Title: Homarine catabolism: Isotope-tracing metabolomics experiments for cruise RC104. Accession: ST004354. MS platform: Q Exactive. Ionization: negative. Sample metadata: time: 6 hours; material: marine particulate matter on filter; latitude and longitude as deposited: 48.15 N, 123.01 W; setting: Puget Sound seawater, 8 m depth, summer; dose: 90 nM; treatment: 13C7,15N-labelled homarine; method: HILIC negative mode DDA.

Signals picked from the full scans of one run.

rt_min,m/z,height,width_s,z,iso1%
14.40,324.8545,2.3e4,10,-,-
14.40,211.0666,1.9e4,16,-,-
14.40,212.3616,1.6e4,20,-,-
14.40,135.0348,1.5e4,8,-,-
14.42,100.9844,1.1e5,201,-,-
14.42,134.0713,2.5e4,17,-,-
14.42,110.0429,2.0e4,58,-,-
14.42,117.0195,2.0e4,9,-,-
14.42,173.0825,1.9e4,36,-,-
14.42,188.9388,1.5e4,9,-,-
14.42,388.8339,1.4e4,13,-,-
14.42,164.0456,1.4e4,17,-,-
14.44,98.9478,2.1e4,30,-,-
14.44,212.1236,2.0e4,17,-,-
14.44,146.0965,1.9e4,9,-,-
14.44,135.0301,1.2e4,13,-,-
14.47,176.9318,6.8e4,5,-,-
14.47,210.9075,5.3e4,5,-,-
14.47,158.9336,2.7e4,6,-,-
14.47,93.0167,2.5e4,9,-,-
14.49,192.9094,7.3e4,6,-,-
14.49,226.8852,4.5e4,5,-,-
14.49,143.9146,2.2e4,10,-,-
14.49,138.9133,1.8e4,16,-,-
14.51,168.9804,4.9e4,6,-,-
14.51,283.6361,4.4e4,203,-,-
14.51,125.8992,2.4e4,7,-,-
14.53,212.0546,1.1e5,11,-,-
14.56,171.0667,1.1e5,7,-,-
14.56,90.0084,1.1e5,7,-,-
14.56,124.0504,1.1e5,6,-,-
14.56,121.0395,9.3e4,4,-,-
14.56,163.0616,9.0e4,7,-,-
14.56,147.0666,9.0e4,7,-,-
14.56,212.0179,5.1e4,13,-,-
14.60,211.2803,7.4e4,15,-,-
14.67,80.9639,1.1e5,10,-,-
14.78,93.0333,1.1e5,411,-,-
14.79,115.0753,1.1e5,14,-,-
14.82,76.9688,1.1e5,7,-,-
14.89,283.2644,8.4e4,40,-,-
14.97,156.9385,5.0e4,8,-,-
14.99,131.0353,9.0e4,17,-,-
14.99,61.9981,8.2e4,8,-,-
14.99,159.0668,7.6e4,9,-,-
14.99,95.9790,7.5e4,136,-,-
14.99,63.9995,5.8e4,7,-,-
14.99,336.8589,2.9e4,10,-,-
15.00,107.0239,1.1e5,7,-,-
15.00,171.0669,8.2e4,21,-,-
15.00,111.0552,7.6e4,7,-,-
15.00,138.0663,7.1e4,7,-,-
15.00,147.0667,7.0e4,6,-,-
15.00,149.0460,4.9e4,16,-,-
15.00,134.0714,4.7e4,7,-,-
15.00,283.6361,3.7e4,513,-,-
15.00,95.9510,3.3e4,9,-,-
15.00,283.6317,2.9e4,9,-,-
15.03,154.9647,5.6e4,13,-,-
15.03,138.0187,2.4e4,10,-,-
15.05,61.0170,9.3e4,4,-,-
15.05,157.1225,4.6e4,57,-,-
15.05,202.0730,4.1e4,13,-,-
15.06,96.7133,4.6e4,8,-,-
15.06,128.0343,2.1e4,23,-,-
15.06,212.0257,1.8e4,9,-,-
15.08,450.7915,3.2e4,12,-,-
15.08,146.0238,3.1e4,30,-,-
15.10,434.8138,2.9e4,7,-,-
15.10,228.0698,2.3e4,12,-,-
15.10,184.0622,2.0e4,18,-,-
15.10,234.8699,2.0e4,6,-,-
15.12,141.0004,6.5e4,44,-,-
15.12,352.8239,2.8e4,10,-,-
15.12,129.0910,2.4e4,55,-,-
15.12,450.7790,2.1e4,8,-,-
15.14,121.0396,6.6e4,18,-,-
15.14,212.1323,3.1e4,12,-,-
15.14,104.0242,2.1e4,13,-,-
15.14,134.8639,1.7e4,27,-,-
15.14,137.0458,1.3e4,8,-,-
15.16,163.0618,1.0e5,12,-,-
15.16,131.0353,8.7e4,6,-,-
15.16,96.0555,3.4e4,19,-,-
15.16,272.8545,2.7e4,21,-,-
15.16,238.8914,2.2e4,12,-,-
15.16,193.0726,1.7e4,7,-,-
15.16,125.8992,1.4e4,52,-,-
15.16,84.0272,1.4e4,8,-,-
15.16,185.0828,1.4e4,17,-,-
15.19,124.0506,6.6e4,12,-,-
15.19,108.0192,5.5e4,11,-,-
15.19,186.0779,5.1e4,19,-,-
15.19,177.0775,4.7e4,15,-,-
15.19,254.8564,4.4e4,21,-,-
15.19,172.0621,4.1e4,13,-,-
15.19,116.0243,3.7e4,26,-,-
15.19,238.8786,3.5e4,19,-,-
15.19,161.0461,2.8e4,13,-,-
15.19,84.0191,2.5e4,11,-,-
15.19,178.0615,1.9e4,9,-,-
15.19,158.0464,1.8e4,17,-,-
15.19,191.0569,1.7e4,7,-,-
15.19,164.0821,1.7e4,18,-,-
15.19,179.0568,1.6e4,7,-,-
15.19,294.8491,1.5e4,24,-,-
15.19,200.0936,1.5e4,31,-,-
15.19,159.0305,1.5e4,8,-,-
15.19,115.0291,1.4e4,6,-,-
15.19,151.0616,1.4e4,52,-,-
15.21,288.8322,1.9e4,16,-,-
15.21,312.8471,1.9e4,25,-,-
15.21,128.9669,1.3e4,12,-,-
15.21,177.9326,1.3e4,20,-,-
15.24,192.9095,7.8e4,10,-,-
15.24,94.9630,4.6e4,26,-,-
15.24,132.8668,2.6e4,31,-,-
15.24,76.9868,1.8e4,7,-,-
15.26,210.9076,6.1e4,33,1,17
15.26,211.2803,3.6e4,22,-,-
15.26,92.9743,1.4e4,17,-,-
15.28,158.9337,3.9e4,46,-,-
15.28,121.0283,3.4e4,8,-,-
15.28,278.8716,1.5e4,12,-,-
15.30,226.8853,3.9e4,41,-,-
15.30,292.8577,2.1e4,46,-,-
15.30,237.1242,2.0e4,15,-,-
15.32,78.9176,2.6e4,57,-,-
15.35,96.9762,3.7e4,362,-,-
15.37,192.9095,6.8e4,8,-,-
15.40,176.9319,6.7e4,41,-,-
15.40,61.0010,5.4e4,5,-,-
15.40,142.0401,1.5e4,5,-,-
15.40,122.0712,1.5e4,12,-,-
15.40,183.0669,1.4e4,13,-,-
15.42,194.9300,3.2e4,30,-,-
15.42,276.8801,3.2e4,21,-,-
15.42,242.9043,2.1e4,33,-,-
15.42,284.8763,1.8e4,42,-,-
15.44,211.2807,4.5e4,20,-,-
15.44,212.8731,4.5e4,5,-,-
15.46,215.0823,1.8e4,72,-,-
15.46,324.8688,1.6e4,25,-,-
15.48,250.9006,2.3e4,29,-,-
15.48,138.9365,2.2e4,8,-,-
15.48,100.0028,1.9e4,60,-,-
15.48,212.0265,1.6e4,12,-,-
15.48,274.9157,1.5e4,29,-,-
15.50,238.9074,2.0e4,13,-,-
15.50,234.9229,1.8e4,29,-,-
15.50,290.8934,1.7e4,17,-,-
15.50,61.0365,1.5e4,17,-,-
15.50,308.8913,1.4e4,46,-,-
15.52,61.0008,8.2e4,9,-,-
15.52,212.1326,2.8e4,10,-,-
15.52,312.8609,1.3e4,9,-,-
15.55,131.0352,5.4e4,16,-,-
15.55,121.0283,2.8e4,8,-,-
15.55,61.0260,1.6e4,17,-,-
15.57,192.9094,5.9e4,11,-,-
15.57,268.8988,2.0e4,32,-,-
15.59,258.8819,3.1e4,25,-,-
15.59,61.0159,2.4e4,10,-,-
15.59,358.8293,1.3e4,49,-,-
15.62,174.0777,1.3e4,11,-,-
15.64,212.0185,3.1e4,15,-,-
15.64,138.9363,1.7e4,11,-,-
15.66,87.0439,5.8e4,53,-,-
15.66,259.8786,1.6e4,52,-,-
15.66,192.5125,1.5e4,16,-,-
15.66,256.9467,1.3e4,22,-,-
15.68,121.0284,3.0e4,12,-,-
15.68,240.8707,1.6e4,22,-,-
15.68,282.8971,1.4e4,28,-,-
15.71,61.0166,1.5e4,11,-,-
15.71,108.9363,1.2e4,21,-,-
15.73,192.9094,5.1e4,34,-,-
15.73,122.9665,2.6e4,38,-,-
15.73,93.0165,2.1e4,49,-,-
15.73,386.0335,2.1e4,18,-,-
15.73,302.0268,2.0e4,19,-,-
15.73,165.0401,1.3e4,20,-,-
15.75,161.0461,2.2e4,8,-,-
15.75,107.0368,1.8e4,37,-,-
15.75,92.0323,1.7e4,72,-,-
15.75,178.0615,1.3e4,28,-,-
15.77,138.9366,1.7e4,18,-,-
15.77,264.8995,1.4e4,21,-,-
15.77,184.0622,1.3e4,20,-,-
15.84,261.8911,1.8e4,6,-,-
15.86,107.0432,9.0e4,76,-,-
15.86,173.0826,3.0e4,6,-,-
15.86,121.0283,2.9e4,5,-,-
15.86,224.9063,1.9e4,12,-,-
15.86,137.0459,1.8e4,8,-,-
15.86,76.0027,1.8e4,14,-,-
15.86,174.0665,1.8e4,29,-,-
15.86,176.0458,1.6e4,11,-,-
15.86,198.9555,1.5e4,49,-,-
15.86,188.9387,1.4e4,23,-,-
15.86,200.0936,1.4e4,11,-,-
15.89,114.0185,3.1e4,43,-,-
15.89,94.0034,2.6e4,11,-,-
15.89,129.0546,1.4e4,51,-,-
15.89,203.0932,1.4e4,37,-,-
15.91,131.0352,6.7e4,16,-,-
15.91,134.9808,3.2e4,74,-,-
15.91,252.8924,1.5e4,25,-,-
15.91,284.2677,1.4e4,73,-,-
15.93,61.0008,9.6e4,9,-,-
15.93,106.9425,1.7e4,20,-,-
15.93,157.0109,1.4e4,25,-,-
15.93,194.9053,1.3e4,16,-,-
15.95,132.9833,1.1e5,51,-,-
15.95,211.2806,3.9e4,15,-,-
15.95,220.9161,1.5e4,26,-,-
15.97,221.1542,1.2e4,56,-,-
16.00,61.0359,2.4e4,12,-,-
16.00,274.8812,2.0e4,10,-,-
16.00,315.8828,1.5e4,29,-,-
16.02,61.0168,4.9e4,17,-,-
16.02,199.1697,1.8e4,94,-,-
16.02,125.8991,1.4e4,23,-,-
16.02,92.9743,1.3e4,25,-,-
16.02,312.8607,1.3e4,13,-,-
16.06,290.8663,1.4e4,32,-,-
16.10,131.0353,8.8e4,9,-,-
16.10,190.9180,7.5e4,90,-,-
16.10,89.0132,3.0e4,11,-,-
16.10,178.0615,1.4e4,7,-,-
16.10,174.0777,1.4e4,38,-,-
16.10,142.0401,1.4e4,24,-,-
16.13,76.9901,7.7e4,134,-,-
16.13,194.9299,1.8e4,29,-,-
16.15,92.9743,1.5e4,34,-,-
16.17,141.0004,7.1e4,25,-,-
16.17,208.9494,2.3e4,42,-,-
16.17,212.1229,1.5e4,77,-,-
16.17,327.8630,1.5e4,21,-,-
16.17,61.0027,1.4e4,31,-,-
16.19,222.9295,7.2e4,353,-,-
16.19,121.0284,3.2e4,10,-,-
16.19,61.0142,1.6e4,33,-,-
16.19,224.9067,1.5e4,34,-,-
16.19,225.0889,1.4e4,43,-,-
16.21,61.0164,4.2e4,9,-,-
16.24,150.9371,1.4e4,59,-,-
16.24,117.0910,1.4e4,79,-,-
16.25,235.1211,1.9e4,132,-,-
16.28,131.0352,7.7e4,9,-,-
16.28,236.9144,1.4e4,18,-,-
16.30,141.0004,6.2e4,20,-,-
16.30,212.0184,3.2e4,16,-,-
16.30,233.9062,1.7e4,18,-,-
16.30,122.0712,1.4e4,9,-,-
16.32,291.8689,2.6e4,11,-,-
16.34,124.0505,5.4e4,18,-,-
16.34,107.0368,1.8e4,16,-,-
16.34,252.8922,1.8e4,7,-,-
16.34,84.0272,1.3e4,12,-,-
16.36,294.8770,2.7e4,83,-,-
16.39,61.0005,1.1e5,32,-,-
16.39,98.9655,1.0e5,9,-,-
16.39,211.0667,1.4e4,21,-,-
16.41,131.0352,8.0e4,8,-,-
16.41,220.9161,1.7e4,20,-,-
16.41,282.8697,1.5e4,25,-,-
16.43,124.0505,6.1e4,9,-,-
16.43,211.9172,2.3e4,14,-,-
16.43,94.9126,2.0e4,18,-,-
16.43,76.9868,1.8e4,48,-,-
16.43,76.0027,1.6e4,61,-,-
16.46,212.0170,3.5e4,50,-,-
16.46,338.8960,3.0e4,17,-,-
16.46,274.9219,1.5e4,69,-,-
16.46,185.0826,1.3e4,16,-,-
16.48,61.0257,1.9e4,63,-,-
16.48,171.1383,1.6e4,85,-,-
16.48,298.9033,1.5e4,61,-,-
16.50,61.0008,1.0e5,10,-,-
16.50,121.0283,3.3e4,9,-,-
16.50,245.9137,1.6e4,16,-,-
16.52,73.0282,3.3e4,59,-,-
16.52,90.9323,1.4e4,53,-,-
16.54,61.1148,7.1e4,30,-,-
16.54,256.9110,1.5e4,17,-,-
16.54,240.9127,1.4e4,10,-,-
16.56,211.2806,4.0e4,22,-,-
16.56,61.0164,2.6e4,13,-,-
16.56,295.8875,1.6e4,38,-,-
16.56,61.0023,1.4e4,55,-,-
16.56,292.8578,1.3e4,19,-,-
16.58,61.0005,1.0e5,7,-,-
16.58,283.8800,3.0e4,19,-,-
16.58,61.0361,2.9e4,23,-,-
16.58,388.8339,1.3e4,26,-,-
16.58,61.0040,1.3e4,17,-,-
16.60,160.0507,2.3e4,8,-,-
16.60,290.8662,1.7e4,51,-,-
16.60,274.8810,1.6e4,19,-,-
16.63,131.0352,5.5e4,13,-,-
16.63,98.9478,2.8e4,11,-,-
16.63,303.8763,1.8e4,41,-,-
16.63,61.0034,1.3e4,11,-,-
16.63,185.0827,1.2e4,10,-,-
16.65,61.0169,4.0e4,4,-,-
16.65,137.0346,4.0e4,45,-,-
16.65,173.0461,2.3e4,7,-,-
16.65,160.0620,1.6e4,32,-,-
16.65,146.9650,1.6e4,82,-,-
16.65,190.9514,1.4e4,97,-,-
16.65,117.0909,1.3e4,31,-,-
16.65,125.8990,1.2e4,22,-,-
16.65,265.9101,1.2e4,22,-,-
16.67,61.0007,1.0e5,12,-,-
16.67,174.9404,2.7e4,78,-,-
16.70,94.9630,6.0e4,91,-,-
16.70,165.0185,3.0e4,26,-,-
16.71,209.0088,7.0e4,20,-,-
16.71,210.0591,5.7e4,231,-,-
16.71,121.0283,3.3e4,7,-,-
16.71,324.8546,2.2e4,16,-,-
16.71,92.9661,1.8e4,49,-,-
16.71,284.2677,1.4e4,13,-,-
16.73,92.9743,1.6e4,22,-,-
16.73,189.9545,1.4e4,30,-,-
16.75,98.9656,1.1e5,19,-,-
16.75,245.9138,1.6e4,22,-,-
16.77,131.0352,6.9e4,10,-,-
16.77,131.0815,5.1e4,22,-,-
16.77,148.1122,4.3e4,114,-,-
16.77,236.9145,2.4e4,13,-,-
16.77,61.0206,1.5e4,35,-,-
16.77,114.9852,1.5e4,19,-,-
16.77,194.9053,1.2e4,32,-,-
16.80,66.0085,3.5e4,11,-,-
16.80,132.8668,1.5e4,36,-,-
16.80,147.0303,1.4e4,12,-,-
16.82,61.0166,2.6e4,12,-,-
16.82,160.9534,1.3e4,35,-,-
16.84,61.0005,9.5e4,14,-,-
16.84,239.1399,1.3e4,7,-,-
16.87,200.0936,1.4e4,53,-,-
16.89,211.2809,3.1e4,10,-,-
16.89,63.9913,1.5e4,9,-,-
16.89,212.1236,1.4e4,18,-,-
16.89,196.0623,1.2e4,21,-,-
16.91,99.9246,4.8e4,36,-,-
16.91,211.2796,3.4e4,8,-,-
16.91,282.8698,1.5e4,6,-,-
16.95,302.0265,1.8e4,51,-,-
16.95,156.0558,1.8e4,16,-,-
16.95,228.0886,1.7e4,23,-,-
16.95,67.0289,1.6e4,31,-,-
16.97,124.0505,7.5e4,46,-,-
16.97,161.0461,3.7e4,18,-,-
16.97,172.9163,2.3e4,55,-,-
16.97,61.1152,1.8e4,18,-,-
16.97,212.0261,1.4e4,48,-,-
16.97,125.8991,1.3e4,9,-,-
16.99,274.9219,1.8e4,47,-,-
16.99,191.0568,1.7e4,57,-,-
16.99,264.8995,1.6e4,17,-,-
16.99,135.0190,1.6e4,42,-,-
16.99,137.0539,1.3e4,12,-,-
16.99,327.8629,1.2e4,14,-,-
17.01,61.0007,1.1e5,16,-,-
17.01,212.1232,1.3e4,8,-,-
17.04,212.1327,2.9e4,7,-,-
17.04,291.8689,2.3e4,35,-,-
17.06,61.0361,3.3e4,16,-,-
17.06,96.9105,1.5e4,22,-,-
17.06,221.1542,1.4e4,13,-,-
17.08,94.9630,4.4e4,32,-,-
17.08,171.1383,1.8e4,51,-,-
17.08,151.0504,1.3e4,38,-,-
17.10,143.9146,4.4e4,111,-,-
17.10,117.9275,2.3e4,31,-,-
17.10,261.8912,2.2e4,29,-,-
17.10,256.9466,1.5e4,60,-,-
17.10,183.0669,1.4e4,57,-,-
17.10,143.0704,1.3e4,26,-,-
17.10,295.8875,1.2e4,9,-,-
17.13,188.9537,8.1e4,295,-,-
17.13,90.0085,3.9e4,9,-,-
17.13,224.9272,1.5e4,124,-,-
17.13,216.9305,1.3e4,29,-,-
17.13,200.0571,1.2e4,18,-,-
17.14,222.9145,8.9e4,396,-,-
17.17,61.0164,3.3e4,14,-,-
17.19,214.9333,5.6e4,171,-,-
17.19,286.8885,3.5e4,12,-,-
17.19,105.9347,2.2e4,25,-,-
17.21,61.0255,2.0e4,53,-,-
17.21,249.8838,1.5e4,32,-,-
17.21,188.9387,1.4e4,13,-,-
17.23,207.9266,1.5e4,13,-,-
17.26,131.0353,1.1e5,22,-,-
17.26,107.0368,2.8e4,38,-,-
17.26,221.1542,1.3e4,16,-,-
